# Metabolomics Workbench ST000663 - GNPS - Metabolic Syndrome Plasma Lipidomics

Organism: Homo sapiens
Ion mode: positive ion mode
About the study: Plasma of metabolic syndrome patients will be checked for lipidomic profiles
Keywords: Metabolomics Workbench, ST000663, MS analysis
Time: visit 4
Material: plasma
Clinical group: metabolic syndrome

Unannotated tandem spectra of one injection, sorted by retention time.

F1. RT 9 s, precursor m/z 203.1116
33-100%: m/z 82.9995 101.0079 143.0556
8-33%: m/z 111.0027 119.0198 143.0185 161.0275 161.0664 161.0942 161.9758 186.0613 186.0789 203.1084
0-8%: m/z 102.9536 128.0564 168.1060 170.1102

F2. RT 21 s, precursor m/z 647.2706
33-100%: m/z 315.1158 615.2100 629.1976
8-33%: m/z 273.1078 299.0869 331.1114 347.1413 425.1112 457.1350 630.2023
0-8%: m/z 205.0845 287.1239 301.1018 313.0993 329.1349 442.1404 512.1472 597.2064

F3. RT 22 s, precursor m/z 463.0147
33-100%: m/z 135.0023 299.0097
8-33%: m/z 186.9936 217.0048 268.9981 463.0191
0-8%: m/z 302.9480 402.9645 410.9511

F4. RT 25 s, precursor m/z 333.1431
33-100%: m/z 241.0964 255.1143 283.1081 301.1201 333.1411
8-33%: m/z 210.0962 212.0916 213.0545 213.0994 226.0690 227.0843 240.0857 251.0644 251.1219 256.1147 284.1174
0-8%: m/z 198.0870 251.1148

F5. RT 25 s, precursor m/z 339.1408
33-100%: m/z 322.1122 339.1388
8-33%: m/z 158.9971 219.0185 256.9622 278.9569 279.0318 295.1316
0-8%: m/z 98.9761 159.0312 175.0426 181.0251 265.1274 267.1348 279.0525 295.1162 311.1396 321.1480

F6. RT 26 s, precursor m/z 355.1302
33-100%: m/z 355.1288
8-33%: m/z 323.1127 337.1161 338.1216
0-8%: m/z 123.0434 193.0107 235.0291 265.0114 273.1172 273.1626 279.1164 294.9273 295.0498 295.0898 295.1139 323.0836 323.1568 338.0821

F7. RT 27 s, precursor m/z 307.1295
33-100%: m/z 188.0717 230.0814
8-33%: m/z 88.1139 160.0762 162.0520 174.0961 202.0855 246.9947 247.1145 263.0235 272.0917 289.1096 289.1811 290.1000
0-8%: m/z 132.0809 225.1090 272.1097 290.1363

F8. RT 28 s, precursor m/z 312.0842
33-100%: m/z 85.0334 193.0631 221.0527 231.0791 239.1496 271.0882 277.0723 277.0833 277.1745 295.0977
8-33%: m/z 204.1093 259.1764

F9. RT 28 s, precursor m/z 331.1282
33-100%: m/z 83.0873 92.0587 189.0972 198.9025 257.1153 268.0919 271.1455 289.1180 299.1257 299.1432 314.1746
8-33%: m/z 218.0921 243.1306 299.0991

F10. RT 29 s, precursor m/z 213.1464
33-100%: m/z 195.1436 213.1461
8-33%: m/z 107.0885 139.0479 153.1293 171.9950
0-8%: m/z 95.0493 121.0963

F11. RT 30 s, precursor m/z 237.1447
33-100%: m/z 98.9751 116.9675 158.9976 195.0366
8-33%: m/z 134.9825 135.0784 139.1296 159.0313 177.0053 219.0557 219.0921 219.1232 220.1094
0-8%: m/z 91.0543 174.0519 177.1226 195.1298 219.1709

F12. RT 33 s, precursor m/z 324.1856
33-100%: m/z 141.0710 142.0735 143.0769 324.1880
8-33%: m/z 116.0622 279.0992 306.2440 307.1436 307.2006
0-8%: m/z 57.0380 115.0536 205.0845 247.1179 248.1028 289.1191

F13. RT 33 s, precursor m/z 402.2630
33-100%: m/z 119.0523 299.1418 342.1601 349.2783 356.2687 367.2006 367.2866
8-33%: m/z 93.0719 102.1309 135.0795 189.1188 331.2907 342.2432 356.2551 385.1678 385.1988
0-8%: m/z 158.1016 199.1078

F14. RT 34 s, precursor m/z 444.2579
33-100%: m/z 444.2607
8-33%: m/z 111.0477 123.1157 163.1098 349.2050 357.1738
0-8%: m/z 81.0704 109.1028 119.0845 121.0982 121.1145 137.0922 158.0678 181.1196 315.1396 409.2465 427.3085

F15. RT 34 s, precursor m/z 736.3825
33-100%: m/z 322.1797
8-33%: m/z 141.0698 736.3816

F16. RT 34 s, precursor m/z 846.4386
33-100%: m/z 415.2110 432.2371
8-33%: m/z 119.0861 846.4368
0-8%: m/z 281.1380

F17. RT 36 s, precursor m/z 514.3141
33-100%: m/z 514.3163
8-33%: m/z 100.1122 119.0845 415.2114 454.1611
0-8%: m/z 83.0827 124.9906 133.0591 135.0798 186.0352 229.0632 263.1719 281.1403 320.0891 379.0995 454.1805

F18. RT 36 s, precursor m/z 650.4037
33-100%: m/z 219.1732 415.2097 650.3983
8-33%: m/z 119.0842 281.1450 432.2303
0-8%: m/z 135.0810 236.1479 236.1654 286.1388 432.2466

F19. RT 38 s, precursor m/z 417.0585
33-100%: m/z 119.0860 120.0904
0-8%: m/z 121.0939 135.0817

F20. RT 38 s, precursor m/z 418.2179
33-100%: m/z 119.0869 120.0898 418.2205
8-33%: m/z 121.0944
0-8%: m/z 91.0589 105.0727 119.0491 133.0624 135.0837 137.0873 256.9656 401.2106

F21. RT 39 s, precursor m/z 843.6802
33-100%: m/z 415.2115 429.2742 429.2989 437.1976 453.1613
8-33%: m/z 119.0780 119.0957 415.2309 416.2150 416.2294 427.2573 427.8162 432.2457 433.2341 437.1844

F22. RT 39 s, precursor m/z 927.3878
33-100%: m/z 513.1793
8-33%: m/z 867.3799
0-8%: m/z 867.3511

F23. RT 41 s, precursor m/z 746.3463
33-100%: m/z 415.2115 432.2382
8-33%: m/z 119.0858
0-8%: m/z 281.1384

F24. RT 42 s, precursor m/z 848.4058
33-100%: m/z 415.2115 416.2155 417.2182 433.2416
8-33%: m/z 119.0860 432.2379 434.2443
0-8%: m/z 120.0890 135.0801 281.1382 282.1415

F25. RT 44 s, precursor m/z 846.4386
33-100%: m/z 415.2108 432.2376
8-33%: m/z 119.0859 281.1384 846.4413
0-8%: m/z 135.0804

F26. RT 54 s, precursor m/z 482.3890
33-100%: m/z 401.3400 411.3231 422.2213 429.3346 447.3454 465.3558 482.3879
8-33%: m/z 277.2157 283.1706 287.1467 291.2321 331.2604 387.3268 405.3278 421.2152 440.2402
0-8%: m/z 383.3256 465.1834

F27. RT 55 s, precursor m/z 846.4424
33-100%: m/z 415.2110
8-33%: m/z 119.0863 281.1381 432.2372 846.4399

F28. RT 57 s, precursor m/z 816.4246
33-100%: m/z 251.1285 385.2025 415.2120 432.2411
8-33%: m/z 119.0861 133.0655 281.1386 402.2268 439.2511 457.2571 474.2881 816.4359
0-8%: m/z 249.1114 263.1266 402.1968 437.1922

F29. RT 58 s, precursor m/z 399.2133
33-100%: m/z 119.0854 235.1455
8-33%: m/z 256.9632 338.9657 343.1313
0-8%: m/z 135.0784 147.0802 220.1183 253.1561 299.1614

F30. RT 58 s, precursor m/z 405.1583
33-100%: m/z 293.0369 349.0969
8-33%: m/z 133.0634 175.0164
0-8%: m/z 134.0690 253.1333 271.1494
